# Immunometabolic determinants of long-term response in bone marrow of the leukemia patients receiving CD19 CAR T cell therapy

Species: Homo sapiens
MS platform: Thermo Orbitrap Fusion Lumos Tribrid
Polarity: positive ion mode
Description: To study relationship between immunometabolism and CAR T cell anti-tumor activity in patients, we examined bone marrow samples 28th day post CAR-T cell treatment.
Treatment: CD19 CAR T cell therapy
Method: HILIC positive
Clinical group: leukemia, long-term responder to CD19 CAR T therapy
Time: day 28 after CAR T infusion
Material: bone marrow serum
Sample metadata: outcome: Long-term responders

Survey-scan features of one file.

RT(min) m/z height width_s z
7.68 118.1226 2.7e5 11 -
7.68 148.0427 2.6e5 6 -
7.68 513.9382 1.8e5 3 -
7.69 267.9300 1.9e6 3 -
7.69 245.9479 1.7e6 4 -
7.69 298.0252 8.8e5 4 1
7.69 134.0188 7.5e5 4 -
7.69 165.0634 5.6e5 3 -
7.69 431.9358 3.8e5 3 -
7.69 144.0090 3.0e5 4 -
7.69 143.0815 2.9e5 3 -
7.69 380.0281 2.4e5 3 -
7.69 219.0104 2.3e5 3 -
7.69 165.9909 2.0e5 3 -
7.69 187.0453 1.9e5 4 -
7.69 462.0310 1.7e5 4 -
7.69 120.0114 1.7e5 3 -
7.70 241.1548 4.2e5 24 -
7.70 81.0447 3.5e5 19 -
7.70 213.0109 3.4e5 2 -
7.70 263.1369 3.4e5 15 -
7.70 191.0291 3.2e5 2 -
7.70 90.0550 3.1e5 4 -
7.70 295.0143 1.8e5 3 -
7.70 231.0354 7.1e5 4 -
7.70 313.0385 3.6e5 4 -
7.71 395.0414 2.1e5 5 -
7.71 153.0635 2.0e5 24 -
7.72 280.9543 1.8e5 22 -
7.73 161.0297 1.7e6 4 1
7.73 128.9535 1.0e6 11 -
7.73 139.0478 8.8e5 5 -
7.73 325.0359 6.9e5 4 -
7.73 243.0330 4.0e5 4 -
7.73 407.0390 2.2e5 4 -
7.74 229.0059 1.9e5 21 -
7.74 268.9764 1.6e5 4 -
7.75 178.2872 1.6e5 6 -
7.75 271.9729 1.6e5 17 -
7.76 118.0862 6.6e5 5 -
7.76 245.0996 1.7e5 15 -
7.77 81.0447 3.4e5 6 -
7.78 83.0604 5.1e5 12 -
7.78 344.9845 4.6e5 19 -
7.80 203.1390 1.1e6 5 1
7.80 225.1211 5.9e5 5 1
7.80 141.0659 3.4e5 5 -
7.81 135.0028 8.9e5 4 -
7.81 74.0964 8.0e5 6 -
7.81 140.0931 2.7e5 12 -
7.83 83.0604 6.6e5 4 -
7.83 198.9954 4.1e5 3 -
7.83 106.0862 3.3e5 17 -
7.83 177.0135 3.3e5 4 -
7.83 280.9984 2.3e5 3 -
7.86 217.1047 1.3e6 33 -
7.86 400.1825 1.7e5 4 -
7.87 160.1332 3.5e5 5 -
7.87 110.0270 2.2e5 3 -
7.87 195.0240 2.2e5 7 -
7.87 158.9641 2.0e5 20 -
7.87 153.9909 1.7e5 2 -
7.90 128.9535 8.8e5 4 -
7.90 135.0028 8.6e5 5 -
7.90 118.0862 6.3e5 6 -
7.90 118.1226 3.5e5 12 -
7.90 199.0012 2.7e5 12 -
7.91 125.1073 7.2e5 23 -
7.91 262.9817 4.9e5 19 -
7.91 80.9478 2.9e5 24 -
7.91 146.0812 2.9e5 5 -
7.91 190.0451 2.0e5 4 -
7.92 132.0653 2.6e5 2 -
7.92 180.9785 2.3e5 19 -
7.92 252.0197 1.8e5 13 -
7.92 198.0873 1.7e5 5 -
7.92 178.0864 1.7e5 3 -
7.94 102.0912 1.2e6 2 -
7.94 103.0389 9.7e5 2 -
7.94 348.1004 3.7e5 2 -
7.94 147.0029 3.1e5 24 -
7.94 177.0133 1.9e5 2 -
7.95 266.0976 1.9e6 4 -
7.95 298.0252 1.3e6 5 -
7.95 216.0220 6.8e5 7 -
7.95 218.9877 2.4e5 2 -
7.96 125.0209 1.2e6 5 -
7.96 200.0683 5.0e5 5 -
7.96 161.8286 4.0e5 4 -
7.96 409.0545 2.5e5 5 -
7.96 438.0813 2.2e5 4 -
7.96 258.0324 1.8e5 3 -
7.96 211.1053 1.8e5 6 -
7.97 162.3959 2.6e5 5 -
7.97 369.0620 2.2e5 3 -
7.98 176.0294 1.2e6 4 -
7.98 345.1996 1.0e6 3 -
7.98 327.0515 8.9e5 5 -
7.98 85.0284 6.4e5 4 -
7.98 178.2883 4.6e5 3 -
